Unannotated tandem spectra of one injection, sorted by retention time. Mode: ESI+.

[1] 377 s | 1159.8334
184.0732,3108;718.5919,3127;719.5861,1624;720.5580,2727;721.4891,1277;745.4724,1682;758.5732,10000;759.5511,1400;759.5860,2590;780.5493,9722;782.5633,6528;782.5936,2690;783.5930,1633;784.5994,1271;785.5961,1212;804.5260,3035;804.5532,6743;1159.8346,7432

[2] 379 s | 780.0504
184.0736,5503;185.0765,574;758.5698,7339;759.5736,10000;760.5773,4470

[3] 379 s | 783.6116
86.0979,327;125.0005,698;184.0734,10000;185.0764,4173;781.0593,1401

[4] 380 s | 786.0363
125.0011,467;184.0732,10000;185.0766,3689;186.0784,2575;187.0799,324;758.5769,303;783.5780,542

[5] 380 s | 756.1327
184.0736,10000

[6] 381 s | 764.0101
184.0729,444;579.5363,1140;623.5051,10000

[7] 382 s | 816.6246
184.0742,1523;758.5722,10000;816.6238,1542

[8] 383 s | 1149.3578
184.0736,763;758.5715,10000;759.5734,1265;780.5505,468;781.5546,429;782.5704,4883;783.5752,533;1149.3450,370

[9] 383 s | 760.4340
124.9998,530;184.0732,10000;185.0763,5224;186.0781,2506;758.1308,965

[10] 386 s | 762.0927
125.0010,347;184.0733,10000;185.0766,3843;186.0779,3111;187.0807,489;758.5700,332;759.5795,369

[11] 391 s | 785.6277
86.0982,388;125.0006,876;184.0736,10000;184.9625,549;185.0765,3725;783.0692,1980

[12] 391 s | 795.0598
184.0741,3958;185.0762,929;186.0783,305;579.5367,1045;758.5571,310;780.5497,301;782.5669,399;784.5866,4436;785.5893,9487;786.5930,10000;787.5941,6104;788.5978,1842

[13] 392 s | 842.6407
184.0742,1132;784.5884,10000;842.6407,1456

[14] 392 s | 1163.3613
184.0734,740;758.5713,4849;759.5750,743;784.5872,10000;785.5890,1290

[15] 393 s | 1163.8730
184.0739,938;758.5707,5039;759.5729,2893;784.5892,10000;785.5906,5952;786.5901,447

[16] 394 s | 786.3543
125.0001,376;184.0733,10000;185.0766,4007;186.0780,1425;784.0649,725

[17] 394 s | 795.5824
184.0723,3118;185.0756,350;579.5349,1309;623.4998,1274;747.4951,1438;784.5869,10000;785.5914,1855;786.5901,1780;787.5946,1479;788.5973,728;795.5905,8608

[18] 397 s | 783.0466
184.0735,10000;185.0776,434;758.5706,368;780.5575,414

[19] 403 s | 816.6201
184.0737,3633;758.5695,10000

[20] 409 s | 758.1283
184.0740,10000

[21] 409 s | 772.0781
184.0734,10000;185.0768,583;599.5001,767;600.4952,391;723.4948,1089;724.4982,800;760.5850,6323;761.5861,5620;762.5925,812;766.5775,358;772.0782,1536

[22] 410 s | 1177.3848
184.0733,746;760.5862,10000;761.5875,1763;834.6006,5249;835.6059,842

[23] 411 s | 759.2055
184.0735,10000;185.0768,1364

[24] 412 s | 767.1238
184.0736,10000;185.0757,852;526.3364,305;625.5163,1433;626.5289,3079;707.4949,517;756.5773,1576;757.6438,443;758.5749,352;760.5847,2031;765.1168,340

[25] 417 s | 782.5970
184.0735,10000;185.0767,337;723.4935,386;760.5857,8497;761.5872,7274;762.5966,321

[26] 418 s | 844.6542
184.0735,1142;786.6033,10000;844.6516,1703

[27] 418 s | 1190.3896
184.0730,848;749.5062,328;760.5897,1315;761.5700,414;772.6058,343;774.6119,469;784.5823,486;786.5986,10000;787.6033,1384;788.6067,309;808.5829,6978;809.5889,983;810.6006,2812;811.6072,608;1190.3826,2874

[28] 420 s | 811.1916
124.9998,366;184.0733,10000;185.0764,1050

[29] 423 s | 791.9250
184.0737,10000;185.0764,3954;186.0780,4885;187.0805,1702;188.0869,912;502.3241,813;603.5352,495;629.5938,632;650.5101,1182;651.5368,8213;732.5150,545;748.4971,496;774.6056,897;775.6485,561;786.5918,3036;787.6121,1004;788.5923,736

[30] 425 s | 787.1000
124.9998,562;184.0729,10000;185.0760,1175;784.0654,329

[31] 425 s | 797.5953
184.0733,10000;185.0762,654;625.5177,661;656.5581,376;749.5117,768;786.5995,5715;787.6053,567;788.6104,362

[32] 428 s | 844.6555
184.0737,1057;786.6013,10000;844.6541,1530

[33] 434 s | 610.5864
59.0627,1620;264.2664,108;283.2605,78;311.2575,202;312.2648,195;313.2605,147;313.2772,106;337.2769,217;338.2809,208;339.2755,118;339.2971,96;534.5229,375;552.5266,78;573.4893,79;575.4906,2002;593.5064,247;610.5886,10000

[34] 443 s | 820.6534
184.0735,4047;762.6010,10000

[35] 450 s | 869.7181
184.0729,1731;811.5958,1041;811.6665,10000;869.7208,1187

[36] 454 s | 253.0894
59.0625,3867;116.9687,5571;134.9801,596;195.0361,10000;253.0891,1326

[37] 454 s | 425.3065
162.9464,1805;217.1468,397;238.9979,833;262.2528,436;263.0190,874;264.2576,657;343.1909,748;416.3127,1786;425.3107,10000

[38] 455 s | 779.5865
184.0747,502;295.3226,157;308.3024,124;359.2558,221;360.2601,173;387.2910,1293;388.2959,1567;392.2944,881;393.3003,740;637.5671,204;638.5651,1164;720.5851,297;761.5213,112;761.5862,224;762.5988,196;773.6526,84;774.6754,113;779.5792,10000

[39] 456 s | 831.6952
184.0730,3875;773.6516,8911;831.6956,10000

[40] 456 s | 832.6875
184.0734,2952;185.0753,373;773.5136,305;773.6533,561;774.6550,8784;832.6985,10000

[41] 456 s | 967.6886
184.0733,1265;773.6530,10000;967.6804,1992

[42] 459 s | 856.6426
184.0730,1377;796.6376,1011;798.6329,10000;856.6420,8110

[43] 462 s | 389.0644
116.9682,2737;134.9788,313;195.0364,10000;371.0544,2080;389.0652,858

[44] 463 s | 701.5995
59.0624,10000;184.0726,1146;383.1361,406;495.2658,1143;699.3503,1097

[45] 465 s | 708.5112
299.0259,306;439.2166,371;495.2647,2213;551.3301,2600;607.3911,3733;651.2264,503;663.4522,7002;667.2361,4004;708.5096,10000

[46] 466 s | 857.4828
184.0738,1394;195.0358,757;799.6681,10000;857.4824,1147

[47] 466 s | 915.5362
59.0634,484;195.0339,847;253.0896,3140;721.5052,10000;855.5934,626;857.6313,534;915.5405,515

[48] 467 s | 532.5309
89.0611,820;116.9650,161;133.0934,428;151.0977,5146;195.0361,898;319.2889,265;333.3032,1807;515.4039,842;532.5253,10000

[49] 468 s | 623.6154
59.0628,1143;195.0444,250;340.3108,440;565.5552,142;623.6199,10000

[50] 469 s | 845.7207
184.0741,1892;787.6681,10000;845.7188,1410

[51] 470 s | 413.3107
146.8733,351;148.8914,891;162.9477,886;222.0184,450;232.9835,4856;240.0331,468;250.9972,1023;264.2719,942;293.0046,5835;311.0170,1874;353.0307,476;371.0655,418;395.3004,504;396.2697,1429;396.3214,577;404.3075,2913;404.8123,583;413.3135,10000

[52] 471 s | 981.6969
184.0736,1315;787.6677,10000;981.6946,2013

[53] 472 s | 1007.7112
184.0734,1213;813.6846,10000;1007.7086,1960

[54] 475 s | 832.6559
184.0734,1592;649.5181,421;773.5089,385;774.6349,10000;832.6636,8608

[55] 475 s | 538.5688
59.0635,5483;283.2707,392;327.2061,421;520.5084,531;521.4829,7979;538.5719,10000

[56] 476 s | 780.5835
184.0720,123;203.1774,66;269.2268,77;322.3508,70;335.3308,84;361.2738,1870;420.3237,1012;484.2800,160;575.5172,125;597.4882,308;639.5729,811;721.4589,227;721.4893,126;762.5900,86;778.0971,58;780.5752,10000

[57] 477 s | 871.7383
184.0734,1644;813.6840,10000;871.7368,1229

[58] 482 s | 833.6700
184.0736,794;613.6116,89;628.5317,70;630.6292,104;631.6244,65;632.6248,107;650.5157,159;650.5789,222;654.6476,127;692.6080,82;774.4869,104;774.5317,226;774.5753,237;774.6360,113;775.6414,1103;804.1226,160;816.6707,64;833.6669,10000

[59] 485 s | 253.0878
59.0630,3633;116.9686,5981;134.9786,501;195.0362,10000;253.0909,1152

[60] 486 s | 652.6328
59.0626,1804;195.0467,106;247.2419,119;337.2799,556;339.2890,2527;355.3207,357;532.9921,87;575.4951,363;576.5660,136;576.5848,364;594.5818,462;603.5411,2260;617.5146,377;617.5543,1290;634.5914,191;634.6132,715;652.6385,10000

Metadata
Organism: Homo sapiens
Study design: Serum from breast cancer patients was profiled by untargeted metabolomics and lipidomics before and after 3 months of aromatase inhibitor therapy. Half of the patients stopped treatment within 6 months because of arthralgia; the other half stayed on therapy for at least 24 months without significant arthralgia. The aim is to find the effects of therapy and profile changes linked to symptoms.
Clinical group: no significant arthralgia, stayed on therapy
Method: positive mode
Material: serum
Time: 3 months
Treatment: aromatase inhibitor therapy
Data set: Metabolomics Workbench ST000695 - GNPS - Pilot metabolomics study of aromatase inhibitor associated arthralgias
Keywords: Metabolomics Workbench, ST000695, MS analysis
